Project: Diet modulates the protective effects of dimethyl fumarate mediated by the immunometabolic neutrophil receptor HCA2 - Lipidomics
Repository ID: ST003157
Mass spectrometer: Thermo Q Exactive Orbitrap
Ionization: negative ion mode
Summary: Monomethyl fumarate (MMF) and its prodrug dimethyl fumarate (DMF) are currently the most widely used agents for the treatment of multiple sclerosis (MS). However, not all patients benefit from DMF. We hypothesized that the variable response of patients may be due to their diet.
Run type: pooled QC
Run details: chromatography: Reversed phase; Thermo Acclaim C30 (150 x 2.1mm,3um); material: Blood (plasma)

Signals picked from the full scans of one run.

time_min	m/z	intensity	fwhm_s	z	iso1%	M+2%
1.58	556.325	2.1e5	11	-	-	-
1.58	747.007	1.4e5	14	-	-	-
1.58	403.270	1.4e5	11	-	-	-
1.58	401.254	1.3e5	8	-	-	-
1.58	753.021	1.2e5	14	-	-	-
1.58	1039.094	1.0e5	10	-	-	-
1.58	343.003	7.3e4	26	-	-	-
1.58	309.207	5.8e4	12	-	-	-
1.61	267.160	9.0e5	16	1	19	-
1.61	365.023	3.8e5	10	-	-	-
1.61	497.167	3.4e5	14	-	-	-
1.61	731.036	1.4e5	16	-	-	-
1.61	498.929	9.5e4	10	-	-	-
1.61	283.110	7.3e4	8	-	-	-
1.64	405.264	3.7e5	12	-	-	-
1.64	309.040	2.2e5	8	-	-	-
1.64	501.322	1.6e5	15	-	-	-
1.64	419.078	1.6e5	10	-	-	-
1.64	367.020	1.5e5	8	-	-	-
1.64	627.137	1.5e5	22	-	-	-
1.64	451.269	1.3e5	10	-	-	-
1.64	1001.145	8.2e4	9	-	-	-
1.64	1032.076	6.2e4	22	-	-	-
1.64	718.003	5.5e4	39	-	-	-
1.67	341.999	5.1e5	44	-	-	-
1.67	431.220	1.9e5	11	-	-	-
1.67	438.213	1.5e5	11	-	-	-
1.67	309.170	1.2e5	14	-	-	-
1.67	1048.043	6.3e4	20	-	-	-
1.67	979.161	6.2e4	17	-	-	-
1.67	301.008	5.6e4	26	-	-	-
1.72	395.243	3.9e5	11	1	28	-
1.72	293.176	2.2e5	15	-	-	-
1.72	491.337	1.5e5	13	-	-	-
1.72	761.354	1.1e5	13	-	-	-
1.72	680.050	1.0e5	39	-	-	-
1.72	433.217	7.8e4	11	-	-	-
1.72	724.014	3.8e4	26	-	-	-
1.74	311.222	1.9e5	26	1	24	-
1.74	267.114	1.3e5	11	-	-	-
1.74	314.242	6.5e4	20	-	-	-
1.74	604.325	6.2e4	14	-	-	-
1.74	499.307	5.8e4	15	-	-	-
1.74	471.311	5.7e4	16	-	-	-
1.74	387.275	4.9e4	15	-	-	-
1.74	544.304	4.8e4	9	-	-	-
1.77	420.218	3.1e5	11	1	28	-
1.77	349.238	1.6e5	11	-	-	-
1.77	257.176	1.5e5	11	-	-	-
1.77	263.165	1.2e5	12	-	-	-
1.77	348.233	8.4e4	13	-	-	-
1.77	269.176	6.0e4	17	-	-	-
1.77	539.304	5.6e4	6	-	-	-
1.77	449.327	5.4e4	19	-	-	-
1.77	634.152	5.3e4	10	-	-	-
1.77	457.213	5.0e4	11	-	-	-
1.77	459.210	5.0e4	6	-	-	-
1.79	424.247	4.3e5	10	1	23	-
1.79	281.175	1.0e5	14	1	22	-
1.79	528.294	6.4e4	10	-	-	-
1.79	329.039	5.1e4	21	-	-	-
1.79	341.197	5.0e4	8	-	-	-
1.79	552.255	5.0e4	12	-	-	-
1.79	1033.080	4.7e4	18	-	-	-
1.79	590.162	4.6e4	10	-	-	-
1.79	445.295	4.5e4	12	-	-	-
1.79	351.217	4.2e4	13	-	-	-
1.79	1016.104	4.0e4	18	-	-	-
1.79	1038.088	3.7e4	16	-	-	-
1.82	396.215	9.9e4	10	-	-	-
1.82	693.136	6.5e4	9	-	-	-
1.82	478.198	6.1e4	9	-	-	-
1.82	344.016	4.0e4	10	-	-	-
1.85	313.238	2.9e5	24	-	-	-
1.85	391.285	7.8e4	18	-	-	-
1.85	584.357	4.4e4	11	-	-	-
1.85	425.017	4.1e4	33	-	-	-
1.89	343.062	9.8e4	10	1	18	-
1.89	655.443	6.0e4	21	1	61	-
1.89	485.327	5.0e4	17	-	-	-
1.89	685.288	4.3e4	16	-	-	-
1.91	295.191	1.3e5	14	1	15	-
1.91	375.254	8.2e4	9	-	-	-
1.91	510.284	6.2e4	12	-	-	-
1.91	534.284	3.9e4	11	-	-	-
1.95	283.191	2.8e5	12	1	16	-
1.95	277.181	1.5e5	8	1	23	-
1.95	403.065	8.7e4	12	1	29	-
1.95	377.106	4.2e4	10	-	-	-
1.95	605.332	4.0e4	17	-	-	-
1.95	315.137	3.8e4	10	-	-	-
1.95	343.978	3.7e4	12	-	-	-
1.98	457.332	9.2e4	14	1	45	-
1.98	323.106	4.9e4	8	-	-	-
1.98	617.273	4.8e4	8	-	-	-
1.98	1015.321	4.0e4	7	-	-	-
1.98	321.207	3.9e4	27	-	-	-
1.98	711.985	3.7e4	20	-	-	-
2.00	297.153	5.2e5	13	1	19	4
2.00	350.125	5.7e4	11	-	-	-
2.00	377.162	5.6e4	9	-	-	-
2.00	333.135	4.0e4	13	-	-	-
2.05	377.270	3.7e5	11	1	29	-
2.05	309.207	8.8e4	24	1	22	-
2.10	485.069	2.7e5	14	1	25	11
2.10	387.034	4.1e4	16	-	-	-
2.12	710.980	9.6e4	31	-	-	-
2.15	610.315	1.4e5	11	1	25	-
2.15	387.156	6.0e4	12	-	-	-
2.15	389.270	5.1e4	9	-	-	-
2.18	586.315	8.5e5	12	1	35	9
2.18	526.294	4.9e5	12	1	26	-
2.18	483.312	1.2e5	16	1	30	-
2.18	550.295	9.4e4	11	-	-	-
2.18	688.998	5.7e4	27	1	43	-
2.22	309.174	5.2e5	10	1	18	-
2.22	315.254	2.5e5	13	-	-	-
2.22	536.299	1.1e5	20	-	-	-
2.22	285.207	9.3e4	18	-	-	-
2.25	643.289	1.7e5	13	1	27	-
2.25	630.303	1.6e5	14	-	-	-
2.25	761.506	1.2e5	11	-	-	-
2.25	501.301	1.2e5	12	-	-	-
2.25	569.273	8.7e4	13	-	-	-
2.25	498.262	7.0e4	12	-	-	-
2.25	698.290	5.0e4	12	-	-	-
2.30	580.286	3.3e5	11	1	25	-
2.30	311.222	2.9e5	9	1	25	-
2.30	648.274	1.5e5	11	-	-	-
2.30	979.600	1.5e5	9	-	-	-
2.30	1029.616	1.3e5	9	-	-	-
2.30	1086.590	1.2e5	9	-	-	-
2.30	277.217	1.1e5	11	-	-	-
2.30	606.342	7.9e4	10	-	-	-
2.30	716.261	5.8e4	10	-	-	-
2.34	353.200	5.8e5	12	-	-	-
2.34	687.276	1.6e5	11	-	-	-
2.34	295.227	1.4e5	14	-	-	-
2.34	421.226	1.1e5	10	-	-	-
2.34	323.222	3.8e4	15	-	-	-
2.37	1005.618	1.6e5	10	-	-	-
2.41	680.318	6.4e5	10	-	-	-
2.41	429.300	4.0e5	7	-	-	-
2.41	455.316	3.5e5	15	1	33	-
2.41	606.302	3.0e5	10	-	-	-
2.46	1105.645	8.9e5	8	-	-	-
2.46	327.232	8.7e5	15	-	-	-
2.46	1031.631	4.5e5	8	-	-	-
2.46	397.226	4.4e5	10	-	-	-
2.56	293.178	9.0e5	14	-	-	-
2.56	1199.648	9.0e5	11	-	-	-
2.64	505.257	6.8e5	14	-	-	-
2.68	466.293	6.2e5	8	-	-	-
2.68	2190.300	5.8e5	16	1	167	-
2.68	1077.616	4.8e5	11	-	-	-
2.72	1515.944	5.4e5	6	-	-	-
2.72	1739.971	4.5e5	8	-	-	-
2.72	863.326	4.5e5	19	-	-	-
2.78	700.305	6.2e5	7	-	-	-
2.82	405.188	1.8e5	14	-	-	-
2.84	492.309	5.9e5	12	1	28	-
2.88	676.305	4.4e5	22	-	-	-
2.88	344.997	2.4e5	18	-	-	-
2.88	659.337	1.6e5	12	-	-	-
2.93	1153.664	6.9e5	9	-	-	-
2.93	329.248	5.2e5	12	-	-	-
2.93	1606.008	4.3e5	12	-	-	-
2.93	1135.692	4.1e5	13	1	74	-
2.93	329.046	3.8e5	8	-	-	-
2.93	337.205	3.1e5	12	-	-	-
2.93	1631.023	1.6e5	9	-	-	-
2.97	315.041	2.7e5	19	-	-	-
2.97	634.372	2.5e5	13	-	-	-
3.03	584.299	7.1e5	12	-	-	-
3.03	1171.635	7.0e5	20	1	62	-
3.08	1666.969	5.0e5	14	-	-	-
3.13	1079.688	9.0e5	10	-	-	-
3.13	481.256	6.4e5	10	-	-	-
3.13	2121.324	6.4e5	10	-	-	-
3.13	1050.680	6.0e5	14	-	-	-
3.13	516.331	5.4e5	13	-	-	-
3.13	532.298	4.2e5	20	-	-	-
3.26	512.361	8.0e5	13	-	-	-
3.26	1651.010	7.2e5	11	1	83	-
3.26	502.293	6.4e5	31	-	-	-
3.26	980.669	5.2e5	11	-	-	-
3.26	1197.653	4.6e5	14	-	-	-
3.26	507.273	3.2e5	11	-	-	-
3.29	556.317	3.9e5	11	-	-	-
3.34	1223.668	8.3e5	11	1	68	-
3.34	484.331	4.3e5	9	-	-	-
3.40	702.321	4.0e5	17	-	-	-
3.40	2058.250	3.6e5	12	1	99	73
3.40	546.281	2.8e5	9	-	-	-
3.40	1075.691	2.6e5	9	-	-	-
3.44	1926.170	6.8e5	15	1	92	47
3.44	1970.196	5.0e5	15	1	108	67
3.44	524.335	4.9e5	15	1	30	-
3.44	2014.220	4.3e5	15	1	102	74
3.44	378.241	2.2e5	20	-	-	-
3.44	2104.277	1.7e5	8	-	-	-
3.44	746.347	5.9e4	11	-	-	-
3.49	653.405	7.7e5	11	1	46	-
3.49	1838.119	7.2e5	18	1	98	56
3.49	1882.145	6.4e5	18	1	98	65
3.49	464.314	4.2e5	11	1	27	-
3.49	701.426	2.5e5	11	1	40	-
3.49	745.453	2.3e5	11	-	-	-
3.49	307.264	1.8e5	18	-	-	-
3.49	728.336	1.4e5	8	-	-	-
3.49	496.304	1.1e5	17	-	-	-
3.49	661.352	8.9e4	11	-	-	-
3.49	636.388	6.7e4	11	-	-	-
3.54	1794.094	7.5e5	20	1	93	53
3.54	1750.070	6.7e5	17	1	95	50
3.54	1706.044	6.0e5	20	1	96	56
3.54	691.398	2.0e5	11	1	43	-
3.54	642.378	1.0e5	14	-	-	-
3.59	1662.018	5.6e5	17	1	87	44
3.59	387.156	1.6e5	9	-	-	-
3.59	662.327	8.3e4	9	-	-	-
3.59	505.313	7.3e4	17	-	-	-
3.63	436.283	8.5e5	11	1	23	-
3.63	1617.991	4.8e5	17	1	76	39
3.63	622.334	3.3e5	11	1	31	-
3.63	1573.965	3.0e5	17	1	108	40
3.63	269.248	1.9e5	17	1	21	-
3.63	413.306	1.7e5	11	-	-	-
3.63	690.321	1.7e5	14	1	25	-
3.63	463.290	1.4e5	17	-	-	-
3.63	594.339	1.2e5	14	-	-	-
3.63	758.308	1.0e5	11	-	-	-
3.63	568.177	9.3e4	17	1	35	-
3.63	1123.512	8.5e4	11	-	-	-
3.63	826.296	5.9e4	11	-	-	-
3.63	598.372	5.7e4	11	-	-	-
3.63	1246.330	4.9e4	14	-	-	-
3.63	504.271	4.9e4	17	-	-	-
3.63	377.246	4.9e4	14	-	-	-
3.63	981.150	4.8e4	11	-	-	-
3.63	526.182	4.3e4	17	-	-	-
3.63	962.273	4.1e4	11	-	-	-
3.63	630.157	4.0e4	14	-	-	-
3.63	511.158	3.8e4	11	-	-	-
3.68	602.162	8.3e5	19	1	36	6
3.68	1229.332	4.6e5	17	1	86	33
3.68	682.150	3.2e5	19	1	46	-
3.68	1529.940	2.4e5	14	1	83	47
3.68	674.184	1.8e5	19	1	43	-
3.68	1485.914	1.6e5	17	1	89	44
3.68	658.173	1.2e5	19	1	47	-
3.68	1441.888	9.6e4	14	1	83	52
3.68	699.079	7.9e4	14	-	-	-
3.68	600.167	7.6e4	14	-	-	-
3.68	636.144	6.1e4	14	-	-	-
3.68	540.162	6.1e4	14	-	-	-
3.68	1227.336	6.0e4	17	1	88	-
3.68	624.144	5.8e4	14	-	-	-
3.68	672.122	5.6e4	11	-	-	-
3.68	586.166	5.5e4	22	-	-	-
3.68	1289.390	5.2e4	14	1	94	-
3.68	650.140	4.7e4	11	-	-	-
3.68	544.318	4.3e4	11	-	-	-
3.68	732.132	4.2e4	11	-	-	-
3.72	580.362	5.3e5	14	1	31	-
3.72	520.341	3.6e5	14	1	26	-
3.72	667.308	3.1e5	11	1	28	-
3.72	750.138	2.1e5	17	-	-	-
3.72	466.294	1.7e5	14	-	-	-
3.72	674.220	1.5e5	19	1	54	-
3.72	507.316	9.8e4	17	-	-	-
3.72	524.300	8.1e4	20	-	-	-
3.72	676.163	7.8e4	25	1	41	-
3.72	818.124	7.7e4	14	-	-	-
3.72	1397.862	6.3e4	16	1	53	-
3.72	886.112	5.0e4	14	-	-	-
3.72	632.173	4.1e4	19	-	-	-
3.72	959.167	3.7e4	11	1	46	-
3.77	485.069	4.9e5	11	-	-	-
3.77	557.108	4.6e5	11	1	42	-
3.77	696.452	3.3e5	8	1	36	-
3.77	462.299	2.3e5	11	-	-	-
3.77	271.228	9.5e4	14	-	-	-
3.77	339.200	8.2e4	31	-	-	-
3.77	313.239	7.0e4	14	-	-	-
3.77	520.305	6.3e4	11	-	-	-
3.82	618.377	2.5e5	11	1	52	-
3.82	533.333	2.4e5	13	-	-	-
3.82	694.430	2.2e5	11	-	-	-
3.82	558.356	2.1e5	13	1	32	-
3.82	489.307	2.0e5	14	1	40	-
3.82	390.268	1.5e5	11	-	-	-
3.82	1064.699	1.0e5	19	-	-	-
3.82	697.357	6.4e4	11	-	-	-
3.86	772.325	5.8e5	16	1	35	-
3.86	1363.674	4.6e5	24	-	-	-
3.86	361.163	2.8e5	14	-	-	-
3.86	535.400	2.4e5	13	-	-	-
3.86	295.264	2.2e5	11	-	-	-
3.86	626.321	1.9e5	10	-	-	-
3.86	680.376	1.7e5	10	-	-	-
3.86	405.189	1.7e5	10	-	-	-
3.86	1205.514	1.6e5	10	-	-	-
3.86	419.317	1.1e5	8	-	-	-
3.86	634.410	1.0e5	11	-	-	-
3.86	393.301	9.7e4	10	-	-	-
3.86	1131.681	8.1e4	16	-	-	-
3.86	497.167	5.0e4	25	-	-	-
3.91	908.300	1.5e5	10	-	-	-
3.94	1819.049	6.0e5	20	1	87	51
3.94	1149.683	4.5e5	20	-	-	-
3.94	1137.526	4.0e5	21	1	71	-
3.94	1176.696	3.4e5	19	-	-	-
3.94	1888.040	2.8e5	20	-	-	-
3.94	867.359	2.5e5	22	-	-	-
3.94	1741.032	2.0e5	20	-	-	-
3.94	644.393	1.6e5	7	-	-	-
3.97	2797.765	5.3e5	14	1	219	-
3.97	1605.056	3.7e5	13	1	142	72
3.97	1659.114	3.4e5	11	-	-	-
3.97	1108.715	3.4e5	13	1	47	-
3.97	568.005	3.3e5	16	-	-	-
3.97	2867.759	3.0e5	16	-	-	-
3.97	1700.059	2.9e5	20	1	66	-
3.97	2129.416	2.8e5	14	1	82	-
3.97	1175.686	2.4e5	15	-	-	-
3.97	585.351	2.4e5	20	-	-	-
3.97	2865.746	2.3e5	8	-	-	-
3.97	1697.090	2.3e5	11	1	71	-
3.97	1221.677	2.2e5	13	-	-	-
3.97	1290.670	1.7e5	14	-	-	-
3.97	1769.047	1.5e5	16	-	-	-
4.00	558.332	7.5e5	16	1	37	30
4.00	2733.787	6.1e5	9	-	-	-
4.00	1135.751	5.3e5	13	1	82	-
4.00	509.288	4.7e5	11	-	-	-
4.00	1031.704	3.6e5	9	-	-	-
4.00	1390.722	3.6e5	13	-	-	-
4.00	293.176	3.2e5	24	-	-	-
4.00	2196.399	3.0e5	16	-	-	-
4.00	1914.078	2.8e5	13	-	-	-
4.00	568.721	2.4e5	11	-	-	-
4.00	652.323	2.2e5	18	-	-	-
4.00	1173.728	2.2e5	13	1	74	-
4.00	1673.045	2.1e5	16	1	108	90
4.00	2198.409	1.8e5	16	-	-	-
4.00	816.538	1.7e5	19	-	-	-
4.00	437.266	1.6e5	11	-	-	-
4.00	1796.091	1.6e5	19	-	-	-
4.05	303.233	8.5e5	9	-	-	-
4.05	1641.106	6.9e5	9	1	62	-
4.05	1081.697	6.2e5	16	1	45	45
4.05	1061.678	5.8e5	9	1	65	26
4.05	2051.399	5.7e5	9	-	-	-
4.05	849.516	4.5e5	15	1	36	-
4.05	1458.706	3.4e5	13	-	-	-
4.05	309.279	3.2e5	13	-	-	-
4.05	2342.397	3.0e5	16	1	162	-
4.05	1710.090	2.3e5	13	-	-	-
4.05	610.371	1.8e5	15	-	-	-
4.05	1242.719	1.1e5	22	-	-	-
4.05	300.005	8.5e4	65	-	-	-
4.09	1527.033	8.2e5	11	1	92	40
4.09	1071.661	7.5e5	15	1	45	-
4.09	1595.022	5.7e5	13	1	66	-
4.09	1229.705	5.3e5	20	-	-	-
4.09	1185.729	3.6e5	9	-	-	-
4.09	1203.739	2.8e5	20	1	88	-
4.09	1727.101	2.0e5	13	-	-	-
4.09	1243.671	1.8e5	20	-	-	-
4.13	548.297	7.9e5	16	1	24	-
4.13	506.325	5.9e5	13	-	-	-
4.13	1139.649	4.8e5	6	-	-	-
4.13	537.416	4.1e5	7	-	-	-
4.13	1207.637	2.9e5	6	1	41	-
4.13	713.130	2.8e5	7	1	66	-
4.13	1364.678	2.7e5	7	-	-	-
4.13	1271.724	2.2e5	6	-	-	-
4.13	1431.664	2.0e5	7	-	-	-
4.13	662.364	1.8e5	6	-	-	-
4.13	1730.998	1.7e5	6	-	-	-
4.13	626.322	1.6e5	9	-	-	-
4.13	1339.710	1.4e5	7	-	-	-
4.13	476.278	1.1e5	9	-	-	-
4.13	485.069	1.1e5	7	-	-	-
4.13	405.190	1.1e5	10	-	-	-
4.13	1218.673	9.7e4	7	1	85	-
4.13	1312.674	9.1e4	7	-	-	-
4.15	772.325	6.0e5	10	1	34	8
4.15	638.405	2.4e5	7	-	-	-
4.15	347.220	2.4e5	7	-	-	-
4.15	616.285	1.9e5	9	1	19	-
4.15	694.447	1.3e5	7	-	-	-
4.15	748.364	1.2e5	10	-	-	-
4.15	578.383	1.1e5	8	-	-	-
4.15	391.247	8.5e4	7	-	-	-
4.15	1499.649	8.2e4	9	-	-	-
4.15	570.296	8.2e4	5	-	-	-
4.15	280.236	8.0e4	7	-	-	-
4.15	680.459	7.6e4	8	-	-	-
